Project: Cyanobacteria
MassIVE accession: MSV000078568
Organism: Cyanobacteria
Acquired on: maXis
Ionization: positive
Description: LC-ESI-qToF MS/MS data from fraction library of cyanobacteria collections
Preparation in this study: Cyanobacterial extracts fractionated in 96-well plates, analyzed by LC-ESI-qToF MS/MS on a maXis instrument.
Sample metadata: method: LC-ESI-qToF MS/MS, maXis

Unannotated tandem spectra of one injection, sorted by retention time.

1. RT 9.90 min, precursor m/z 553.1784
105.0719 (537)
153.9955 (417)
165.0943 (574)
214.1541 (444)
254.2452 (407)
264.2658 (491)
277.1447 (398)
320.8705 (454)
340.2622 (435)
381.2847 (444)
509.5327 (426)
519.7491 (398)
532.5048 (417)
532.6268 (454)
547.2018 (426)
550.3907 (435)
550.4918 (630)
550.6165 (537)
550.8810 (426)
551.3491 (769)
551.4914 (954)
551.5341 (1000)

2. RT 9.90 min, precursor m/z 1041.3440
226.9511 (807)
249.1651 (395)
258.1983 (412)
274.2765 (526)
290.0025 (412)
291.9965 (403)
321.1628 (421)
368.9254 (491)
369.9040 (517)
370.9645 (395)
430.9238 (588)
458.9902 (439)
477.2935 (535)
526.5469 (412)
543.3865 (482)
632.2016 (447)
701.5889 (439)
938.4337 (491)
963.3854 (412)
975.6235 (403)
1037.7351 (509)
1039.5201 (1000)

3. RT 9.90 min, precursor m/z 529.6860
144.0725 (604)
177.1112 (562)
242.2474 (521)
266.2888 (331)
267.2865 (325)
274.2732 (308)
284.2928 (527)
298.1708 (320)
336.7473 (308)
357.1437 (302)
362.9248 (308)
388.4069 (308)
423.7479 (325)
508.5027 (1000)
508.5583 (337)
509.5132 (438)
518.8965 (361)
521.3576 (829)
522.3649 (367)
526.5201 (911)
527.3940 (361)
527.5250 (977)

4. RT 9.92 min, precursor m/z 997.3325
69.0550 (776)
125.0620 (618)
184.1291 (632)
187.1578 (776)
309.7083 (671)
322.1518 (618)
323.1813 (698)
329.2377 (698)
392.9965 (750)
443.1875 (618)
466.5235 (1000)
468.1556 (684)
523.6315 (724)
586.5473 (632)
620.6764 (632)
631.6118 (632)
740.4077 (645)
813.9302 (671)
833.5439 (737)
867.4945 (684)
896.4355 (632)
993.4456 (816)

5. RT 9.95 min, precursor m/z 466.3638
77.9959 (397)
91.0002 (321)
141.9686 (298)
174.9882 (351)
214.0958 (275)
214.2579 (672)
215.2523 (496)
236.7858 (397)
240.2681 (298)
242.2861 (1000)
283.1801 (275)
290.2093 (313)
302.1099 (420)
343.2054 (366)
352.7981 (351)
375.2121 (305)
419.0784 (305)
445.2298 (328)
446.3559 (343)
447.3403 (305)
448.3510 (290)
464.3205 (305)

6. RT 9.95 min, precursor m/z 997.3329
133.0827 (608)
158.9668 (689)
175.1515 (649)
206.0487 (689)
230.1902 (730)
251.1670 (716)
260.7533 (703)
291.0303 (743)
329.2483 (932)
398.3799 (621)
466.5343 (811)
467.5420 (621)
519.1777 (635)
549.5133 (703)
608.6044 (1000)
654.5933 (784)
713.9672 (635)
780.4427 (987)
992.7719 (851)
993.7438 (716)
994.7532 (703)
995.5710 (878)

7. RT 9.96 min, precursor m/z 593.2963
136.1234 (103)
184.8903 (101)
229.2100 (107)
245.2282 (120)
263.2368 (128)
290.2921 (93)
294.2782 (93)
313.2755 (1000)
314.2820 (196)
324.2875 (95)
337.2707 (246)
338.2735 (234)
339.2865 (109)
504.4290 (116)
574.5214 (236)
575.4987 (209)
576.4951 (154)
576.5288 (101)
589.8868 (109)
590.3878 (99)
590.5197 (211)
591.5272 (118)

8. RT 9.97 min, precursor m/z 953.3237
158.9742 (510)
217.0145 (582)
226.9527 (1000)
240.9872 (531)
266.1473 (510)
299.0080 (490)
321.2268 (582)
362.9240 (765)
415.1705 (806)
518.3705 (500)
559.2874 (500)
563.2217 (612)
585.5540 (541)
731.4156 (725)
737.5447 (510)
820.6081 (500)
826.5190 (776)
847.4875 (541)
912.5519 (490)
950.6987 (653)
951.6251 (888)
951.7193 (500)

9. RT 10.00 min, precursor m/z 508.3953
166.0877 (398)
225.9882 (463)
226.1108 (350)
232.1263 (382)
249.1647 (366)
252.2654 (333)
256.2637 (350)
257.3161 (374)
284.2919 (366)
308.8956 (342)
371.1535 (439)
373.2212 (439)
374.2061 (382)
401.2642 (374)
423.1165 (366)
444.4610 (390)
453.7814 (342)
479.2382 (342)
481.2661 (390)
481.3840 (455)
506.2785 (398)
506.4680 (1000)

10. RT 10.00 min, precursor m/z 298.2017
81.0713 (836)
163.1488 (728)
171.8458 (854)
184.8853 (709)
220.1803 (982)
256.0726 (1000)
257.2491 (655)

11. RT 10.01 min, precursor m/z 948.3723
137.1025 (500)
200.9583 (395)
211.0807 (411)
216.1650 (444)
226.9555 (1000)
233.0581 (363)
242.8503 (411)
251.2045 (436)
314.2843 (484)
384.3290 (371)
397.2361 (411)
574.5107 (363)
580.5750 (500)
596.2978 (395)
613.5609 (411)
729.3304 (371)
756.4337 (363)
759.8091 (387)
879.6739 (395)
943.4807 (436)
945.6349 (419)
946.6426 (516)

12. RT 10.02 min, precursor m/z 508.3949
137.1000 (517)
166.0952 (517)
188.1085 (708)
210.1159 (652)
226.9487 (528)
254.1430 (708)
254.2762 (461)
256.3208 (483)
282.2829 (573)
306.8957 (495)
328.9911 (517)
355.1035 (517)
373.2131 (472)
439.1440 (629)
443.2991 (449)
459.2193 (461)
477.3010 (528)
493.5542 (495)
497.8698 (573)
505.3936 (596)
506.4648 (652)
506.5685 (1000)

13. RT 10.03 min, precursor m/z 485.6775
107.8621 (513)
150.1350 (434)
199.0218 (354)
210.1217 (381)
213.0570 (460)
243.1572 (363)
254.1382 (460)
300.1338 (478)
314.1252 (372)
314.2840 (531)
330.3099 (354)
351.7017 (531)
380.2857 (398)
421.3578 (398)
427.1867 (372)
460.7772 (416)
465.7931 (389)
477.2243 (381)
477.3411 (1000)
477.8353 (646)
482.5525 (620)
483.3015 (637)

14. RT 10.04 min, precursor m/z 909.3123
226.9523 (448)
270.9931 (192)
362.9187 (253)
524.5037 (211)
554.4755 (432)
555.4743 (302)
556.4871 (204)
623.2986 (192)
777.5469 (1000)
777.6188 (208)
778.5370 (231)
780.5063 (234)
782.4995 (201)
806.4748 (214)
810.5384 (237)
905.6990 (328)
906.5920 (701)
906.7068 (273)
906.8480 (204)
907.5035 (211)
907.5829 (578)
907.7171 (266)

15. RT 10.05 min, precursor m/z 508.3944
100.1113 (655)
232.1351 (512)
243.2875 (655)
245.1130 (500)
267.1021 (595)
300.2095 (452)
300.3130 (571)
308.8987 (512)
313.2757 (464)
320.9872 (500)
337.2322 (702)
422.8787 (726)
426.1260 (512)
457.7661 (571)
467.7966 (619)
474.3013 (655)
487.4629 (500)
490.3852 (571)
492.4803 (464)
505.3129 (583)
505.4559 (1000)
505.5142 (500)

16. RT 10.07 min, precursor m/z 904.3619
150.1229 (345)
226.9530 (1000)
227.1804 (339)
337.1778 (321)
362.9280 (436)
438.4107 (358)
477.2622 (333)
491.8892 (321)
498.9068 (406)
554.4792 (412)
696.4313 (345)
697.4558 (321)
719.5068 (327)
770.8584 (497)
806.5057 (358)
820.4989 (430)
822.5090 (515)
848.5493 (339)
887.6700 (394)
901.6655 (448)
902.5771 (382)
902.6677 (352)

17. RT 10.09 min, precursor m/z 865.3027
190.1807 (322)
226.9555 (523)
313.2728 (396)
466.5286 (362)
495.5598 (316)
514.1652 (316)
651.4854 (351)
732.7940 (322)
778.5601 (333)
796.5919 (310)
816.1559 (310)
835.5661 (385)
861.5842 (552)
861.6576 (580)
861.7280 (322)
862.5275 (316)
862.5740 (615)
862.6675 (1000)
863.5106 (414)
863.5463 (328)
863.5854 (391)
863.7035 (351)

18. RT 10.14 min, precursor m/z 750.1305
214.9730 (24)
257.1503 (20)
442.2907 (23)
451.2718 (22)
469.2837 (26)
495.5717 (23)
523.3092 (33)
653.3160 (36)
693.3446 (35)
694.3412 (26)
695.3479 (51)
708.9583 (22)
709.3795 (1000)
709.5068 (39)
710.3817 (561)
711.3788 (462)
712.3795 (210)
713.3889 (47)
746.6320 (28)
747.6452 (50)
748.4519 (26)
748.5779 (34)

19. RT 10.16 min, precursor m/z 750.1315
223.1314 (30)
335.2583 (28)
349.3409 (22)
403.2758 (27)
521.2214 (25)
619.4260 (24)
693.3502 (50)
694.3472 (38)
695.3518 (40)
709.3792 (1000)
710.3820 (435)
711.3784 (563)
712.3826 (198)
713.3853 (44)
746.5417 (27)
746.6511 (44)
746.8406 (30)
747.4370 (35)
747.5258 (30)
747.6050 (23)
748.4667 (22)
748.6251 (26)

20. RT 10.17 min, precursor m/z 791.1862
229.1411 (299)
299.1518 (197)
313.2737 (855)
314.2791 (127)
337.1634 (141)
373.1846 (1000)
374.1913 (265)
467.3728 (941)
468.3734 (667)
486.3960 (146)
593.3981 (127)
594.4220 (96)
611.4207 (315)
612.4160 (190)
629.4241 (172)
630.4327 (169)
725.5157 (109)
774.4714 (112)
788.4470 (96)
788.6138 (97)
788.6791 (188)
789.6436 (124)

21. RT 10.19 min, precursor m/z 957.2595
163.0649 (371)
215.9750 (323)
226.9529 (617)
300.2098 (287)
313.2680 (407)
494.5642 (407)
532.3778 (293)
566.2265 (299)
659.3571 (802)
701.3746 (1000)
702.3862 (371)
795.5522 (353)
796.5664 (299)
896.6356 (299)
933.9929 (317)
952.6251 (329)
953.5659 (353)
953.6682 (863)
953.7446 (419)
954.4968 (377)
954.6782 (952)
955.5988 (629)

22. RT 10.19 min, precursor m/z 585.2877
121.1075 (105)
185.0857 (127)
243.9578 (107)
298.3094 (135)
323.1947 (125)
357.8466 (112)
373.3095 (112)
376.8012 (112)
388.2990 (115)
461.8546 (112)
464.4114 (155)
564.5260 (142)
571.2525 (130)
571.5284 (107)
577.8926 (130)
582.4007 (1000)
582.5468 (110)
582.9038 (778)
583.4047 (496)
583.4759 (132)
583.5386 (110)
583.5869 (107)

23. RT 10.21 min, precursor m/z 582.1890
115.0893 (446)
173.1632 (464)
199.1316 (455)
231.2002 (446)
237.2358 (455)
250.2504 (733)
262.2511 (616)
264.2028 (554)
264.2684 (786)
265.2723 (643)
268.2714 (509)
282.2939 (428)
307.2540 (482)
400.3914 (428)
511.2090 (420)
518.4427 (446)
562.5523 (1000)
563.5237 (795)
564.5311 (598)
579.2765 (455)
580.4158 (437)
580.5023 (428)

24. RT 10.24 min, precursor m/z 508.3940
155.0863 (461)
173.1605 (483)
226.9536 (538)
238.2483 (560)
242.2955 (593)
256.3010 (417)
257.3097 (538)
264.2609 (494)
270.3134 (560)
283.2871 (472)
301.9710 (450)
306.1351 (472)
384.3640 (417)
413.2628 (483)
450.4934 (472)
459.2324 (461)
463.3142 (461)
492.5736 (450)
493.5414 (440)
494.4898 (428)
505.4566 (549)
506.4715 (1000)

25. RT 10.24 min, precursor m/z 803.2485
158.9649 (87)
159.0819 (79)
169.1252 (64)
226.9533 (173)
266.2964 (81)
281.2643 (67)
286.3198 (66)
301.1413 (90)
310.2121 (62)
413.2653 (1000)
414.2709 (348)
439.2778 (68)
501.3398 (64)
505.2358 (84)
523.3360 (88)
553.5082 (68)
640.5128 (66)
733.5417 (78)
779.5576 (72)
799.4977 (87)
800.6566 (284)
801.5516 (159)

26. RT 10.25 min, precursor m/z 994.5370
133.9862 (122)
152.1364 (108)
158.9590 (103)
167.0096 (117)
213.9528 (113)
226.9523 (166)
341.0918 (122)
368.9237 (106)
369.2334 (115)
477.1449 (122)
522.5978 (1000)
523.6000 (582)
524.6094 (145)
575.3744 (110)
594.5253 (108)
603.5458 (108)
618.2675 (108)
624.6098 (166)
647.5693 (103)
675.4635 (124)
839.5740 (106)
992.5956 (120)

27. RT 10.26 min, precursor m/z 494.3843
158.9628 (314)
226.9501 (1000)
229.0343 (314)
242.2805 (591)
270.3170 (574)
278.1351 (319)
296.1076 (308)
307.1833 (308)
337.1703 (473)
359.1526 (349)
360.1544 (426)
400.1637 (361)
413.2606 (538)
414.2670 (408)
430.9190 (308)
438.0181 (302)
463.2575 (390)
470.3778 (308)
477.3090 (331)
488.2623 (497)
492.4607 (503)
492.5470 (763)

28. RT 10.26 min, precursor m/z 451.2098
106.9709 (480)
159.9764 (350)
226.9520 (390)
235.1341 (470)
239.1487 (450)
247.1358 (460)
302.3647 (450)
306.3782 (410)
314.8518 (370)
333.1584 (430)
348.2549 (420)
365.3234 (350)
376.7193 (420)
410.1256 (460)
413.2621 (1000)
448.3281 (410)
449.1917 (400)
449.2846 (310)
449.4708 (430)

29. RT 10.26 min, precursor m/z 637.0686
158.9650 (341)
226.9481 (424)
362.9192 (290)
369.2555 (158)
430.9180 (535)
435.2248 (176)
477.2311 (357)
478.2327 (499)
479.2517 (158)
498.8865 (173)
535.2596 (168)
550.2998 (168)
561.2782 (284)
563.2621 (282)
564.2708 (300)
577.2695 (333)
578.2866 (1000)
579.2878 (292)
580.2864 (284)
619.3033 (176)
634.4127 (153)
634.7184 (191)

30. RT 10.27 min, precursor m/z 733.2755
135.1032 (495)
226.9498 (524)
243.1569 (466)
245.1719 (446)
250.2239 (495)
260.1773 (446)
262.1455 (485)
282.2725 (446)
303.1264 (495)
317.1512 (476)
330.3022 (446)
342.3381 (446)
350.1701 (495)
411.4728 (495)
458.8690 (446)
504.8337 (456)
522.5999 (670)
568.5544 (534)
730.6119 (1000)
731.4681 (544)
731.5267 (650)
731.6013 (476)
